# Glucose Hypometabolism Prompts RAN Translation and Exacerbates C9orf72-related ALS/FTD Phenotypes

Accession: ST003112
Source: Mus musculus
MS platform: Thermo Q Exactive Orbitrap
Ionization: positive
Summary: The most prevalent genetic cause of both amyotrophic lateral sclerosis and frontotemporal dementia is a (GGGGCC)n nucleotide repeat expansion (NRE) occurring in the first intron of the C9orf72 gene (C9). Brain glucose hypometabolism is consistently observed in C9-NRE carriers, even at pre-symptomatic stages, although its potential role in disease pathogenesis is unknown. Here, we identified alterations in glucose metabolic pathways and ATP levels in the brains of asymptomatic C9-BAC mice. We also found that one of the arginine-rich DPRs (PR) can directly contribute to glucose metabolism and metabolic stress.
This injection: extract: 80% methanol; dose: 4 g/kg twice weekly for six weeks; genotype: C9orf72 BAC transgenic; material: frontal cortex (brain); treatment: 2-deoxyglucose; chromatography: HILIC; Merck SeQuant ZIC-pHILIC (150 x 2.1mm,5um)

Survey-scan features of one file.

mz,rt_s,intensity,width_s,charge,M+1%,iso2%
260.026,647,1.6e5,10,-,-,-
121.068,647,1.4e5,11,-,-,-
270.107,647,1.1e5,10,-,-,-
246.144,647,1.1e5,12,-,-,-
312.176,647,9.1e4,18,-,-,-
158.117,647,9.0e4,65,-,-,-
427.149,647,8.6e4,12,-,-,-
434.222,647,7.1e4,18,-,-,-
280.138,647,6.5e4,11,-,-,-
250.050,647,6.4e4,11,-,-,-
227.085,647,6.1e4,17,-,-,-
160.096,647,6.0e4,21,-,-,-
133.105,647,5.9e4,48,-,-,-
298.095,647,5.8e4,15,-,-,-
270.116,647,5.7e4,10,-,-,-
360.197,647,5.5e4,16,-,-,-
350.119,647,5.3e4,15,-,-,-
134.071,647,4.8e4,24,-,-,-
333.187,647,4.2e4,23,-,-,-
145.072,647,3.8e4,11,-,-,-
268.103,648,2.2e5,19,-,-,-
248.134,648,1.0e5,11,-,-,-
214.058,648,9.8e4,7,-,-,-
230.102,648,8.0e4,15,-,-,-
184.027,648,7.2e4,10,-,-,-
209.986,648,6.8e4,7,-,-,-
709.070,648,6.7e4,8,-,-,-
155.117,648,6.6e4,24,-,-,-
341.192,648,6.6e4,10,-,-,-
389.176,648,6.2e4,12,-,-,-
126.066,648,6.1e4,22,-,-,-
185.032,648,5.7e4,10,-,-,-
172.132,648,4.8e4,34,-,-,-
236.112,648,4.2e4,13,-,-,-
140.081,648,4.2e4,13,-,-,-
178.058,648,4.2e4,6,-,-,-
279.117,648,4.1e4,10,-,-,-
178.070,648,3.7e4,11,-,-,-
173.078,648,3.4e4,8,-,-,-
198.084,649,4.5e5,7,-,-,-
74.096,649,4.3e5,65,-,-,-
157.073,649,3.3e5,11,-,-,-
88.039,649,2.4e5,11,-,-,-
370.170,649,1.7e5,10,-,-,-
713.064,649,1.6e5,8,-,-,-
150.013,649,1.6e5,8,-,-,-
198.010,649,1.3e5,13,-,-,-
715.061,649,1.3e5,10,-,-,-
402.142,649,9.8e4,16,-,-,-
138.054,649,9.8e4,30,-,-,-
274.088,649,8.4e4,5,-,-,-
128.081,649,8.2e4,21,-,-,-
285.092,649,7.3e4,6,-,-,-
205.104,649,6.6e4,21,-,-,-
290.064,649,6.4e4,7,-,-,-
481.249,649,5.7e4,5,-,-,-
107.047,649,5.2e4,8,-,-,-
178.082,649,5.2e4,7,-,-,-
343.163,649,5.0e4,16,-,-,-
279.084,649,4.3e4,7,-,-,-
142.049,649,4.1e4,16,-,-,-
245.042,649,4.0e4,10,-,-,-
191.040,649,3.7e4,5,-,-,-
172.096,649,3.5e4,17,-,-,-
112.087,650,4.8e5,123,-,-,-
349.116,650,4.0e5,28,-,-,-
309.128,650,3.9e5,29,1,17,11
320.203,650,3.1e5,19,1,14,-
234.076,650,2.9e5,13,-,-,-
252.107,650,2.5e5,12,-,-,-
194.047,650,2.1e5,13,-,-,-
113.070,650,1.7e5,12,-,-,-
711.067,650,1.4e5,10,-,-,-
401.137,650,1.3e5,13,-,-,-
350.100,650,1.3e5,11,-,-,-
155.053,650,1.3e5,17,-,-,-
179.128,650,1.3e5,10,-,-,-
239.138,650,1.1e5,37,-,-,-
128.107,650,1.0e5,63,-,-,-
200.102,650,1.0e5,10,-,-,-
365.104,650,1.0e5,12,-,-,-
177.099,650,8.7e4,10,-,-,-
146.165,650,8.3e4,15,-,-,-
132.065,650,8.1e4,8,-,-,-
167.081,650,7.6e4,10,-,-,-
124.039,650,7.5e4,27,-,-,-
342.071,650,7.2e4,10,-,-,-
89.059,650,7.0e4,31,-,-,-
213.093,650,6.7e4,13,-,-,-
173.091,650,6.7e4,34,-,-,-
180.113,650,6.3e4,7,-,-,-
130.097,650,5.9e4,8,-,-,-
262.140,650,4.9e4,8,-,-,-
257.148,650,4.9e4,17,-,-,-
298.150,650,4.7e4,7,-,-,-
204.122,650,4.6e4,7,-,-,-
82.052,650,4.4e4,4,-,-,-
230.139,650,3.7e4,29,-,-,-
320.090,652,3.2e5,11,1,16,-
170.092,652,2.4e5,37,-,-,-
